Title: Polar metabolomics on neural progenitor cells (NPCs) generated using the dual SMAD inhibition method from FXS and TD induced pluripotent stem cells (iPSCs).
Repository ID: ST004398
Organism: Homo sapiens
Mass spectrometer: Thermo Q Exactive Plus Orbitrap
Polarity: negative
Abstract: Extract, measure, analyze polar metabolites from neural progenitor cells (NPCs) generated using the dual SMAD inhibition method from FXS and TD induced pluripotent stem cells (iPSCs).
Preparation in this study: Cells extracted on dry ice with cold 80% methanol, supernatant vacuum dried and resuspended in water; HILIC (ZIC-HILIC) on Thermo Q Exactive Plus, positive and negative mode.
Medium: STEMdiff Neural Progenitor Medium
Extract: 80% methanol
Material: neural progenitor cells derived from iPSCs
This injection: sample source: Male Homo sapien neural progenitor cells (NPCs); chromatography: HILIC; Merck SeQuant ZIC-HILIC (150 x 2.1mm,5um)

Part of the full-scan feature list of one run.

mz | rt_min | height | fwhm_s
136.948 | 11.52 | 3.4e5 | 85
174.946 | 11.54 | 7.0e5 | 82
158.943 | 11.56 | 3.4e5 | 81
196.928 | 11.56 | 1.5e5 | 78
198.917 | 11.56 | 1.4e5 | 48
444.070 | 11.57 | 1.7e5 | 9
238.910 | 11.59 | 1.6e5 | 81
168.077 | 11.59 | 1.3e5 | 17
79.029 | 11.61 | 1.9e5 | 12
72.992 | 11.61 | 1.7e5 | 45
124.014 | 11.61 | 1.7e5 | 20
187.073 | 11.61 | 1.6e5 | 32
132.038 | 11.61 | 1.6e5 | 10
144.019 | 11.61 | 1.4e5 | 10
209.067 | 11.61 | 1.4e5 | 55
217.084 | 11.61 | 1.3e5 | 19
119.035 | 11.64 | 1.5e5 | 12
176.065 | 11.64 | 1.3e5 | 26
304.061 | 11.66 | 5.4e5 | 11
252.924 | 11.68 | 3.5e5 | 71
312.891 | 11.68 | 1.4e5 | 66
234.914 | 11.71 | 2.0e5 | 71
220.084 | 11.73 | 1.8e5 | 6
185.111 | 11.73 | 1.4e5 | 226
404.095 | 11.74 | 1.4e5 | 10
248.023 | 11.83 | 3.9e5 | 15
204.033 | 11.83 | 2.7e5 | 17
224.916 | 11.83 | 1.8e5 | 71
126.055 | 11.83 | 1.3e5 | 46
76.969 | 11.85 | 9.6e5 | 61
390.116 | 11.85 | 1.3e5 | 10
241.084 | 11.88 | 3.8e5 | 6
176.941 | 11.88 | 2.7e5 | 75
155.035 | 11.88 | 2.5e5 | 16
212.057 | 11.88 | 2.3e5 | 19
115.029 | 11.88 | 2.2e5 | 19
223.073 | 11.88 | 2.1e5 | 17
192.077 | 11.88 | 1.9e5 | 36
197.082 | 11.88 | 1.9e5 | 16
132.038 | 11.88 | 1.8e5 | 26
170.046 | 11.88 | 1.8e5 | 27
187.073 | 11.88 | 1.8e5 | 36
158.054 | 11.88 | 1.8e5 | 22
164.057 | 11.88 | 1.7e5 | 12
217.084 | 11.88 | 1.7e5 | 17
135.038 | 11.88 | 1.6e5 | 40
130.050 | 11.88 | 1.6e5 | 88
144.019 | 11.88 | 1.5e5 | 26
108.032 | 11.88 | 1.5e5 | 56
186.066 | 11.88 | 1.5e5 | 12
215.057 | 11.88 | 1.5e5 | 35
176.065 | 11.88 | 1.4e5 | 12
131.060 | 11.88 | 1.4e5 | 6
238.870 | 11.88 | 1.4e5 | 30
188.082 | 11.88 | 1.4e5 | 12
216.052 | 11.88 | 1.4e5 | 27
121.059 | 11.88 | 1.3e5 | 43
122.054 | 11.88 | 1.3e5 | 19
129.037 | 11.88 | 1.3e5 | 17
145.040 | 11.88 | 1.3e5 | 13
237.007 | 11.88 | 1.7e5 | 10
579.028 | 11.90 | 7.5e5 | 11
119.035 | 11.90 | 1.6e5 | 37
139.061 | 11.90 | 1.3e5 | 56
543.951 | 11.93 | 1.6e5 | 17
521.984 | 11.93 | 4.7e5 | 16
386.034 | 11.93 | 1.5e5 | 9
240.871 | 11.95 | 2.0e5 | 30
194.056 | 11.95 | 2.0e5 | 52
109.003 | 11.95 | 1.8e5 | 13
187.081 | 11.95 | 1.7e5 | 22
92.013 | 11.95 | 1.7e5 | 12
85.039 | 11.95 | 1.4e5 | 19
376.100 | 11.95 | 1.4e5 | 11
234.872 | 11.95 | 1.3e5 | 29
237.871 | 11.95 | 1.3e5 | 30
207.052 | 11.95 | 1.3e5 | 19
178.072 | 11.97 | 1.7e5 | 43
72.992 | 11.97 | 1.6e5 | 6
99.055 | 11.97 | 1.6e5 | 105
112.003 | 11.97 | 1.4e5 | 9
233.030 | 12.00 | 2.2e5 | 13
145.013 | 12.00 | 1.3e5 | 12
106.048 | 12.07 | 1.3e5 | 39
118.950 | 12.14 | 2.7e5 | 84
136.961 | 12.14 | 2.4e5 | 84
213.185 | 12.14 | 1.3e5 | 183
265.148 | 12.17 | 2.6e5 | 55
325.185 | 12.19 | 2.6e5 | 56
220.084 | 12.24 | 1.8e5 | 4
168.077 | 12.24 | 1.7e5 | 36
169.097 | 12.24 | 1.4e5 | 55
106.037 | 12.24 | 1.3e5 | 9
119.043 | 12.24 | 1.3e5 | 14
232.924 | 12.26 | 1.9e5 | 27
154.946 | 12.29 | 3.5e5 | 33
180.957 | 12.29 | 2.2e5 | 65
176.065 | 12.29 | 1.4e5 | 29
311.169 | 12.29 | 1.9e5 | 56
170.996 | 12.31 | 2.4e5 | 58
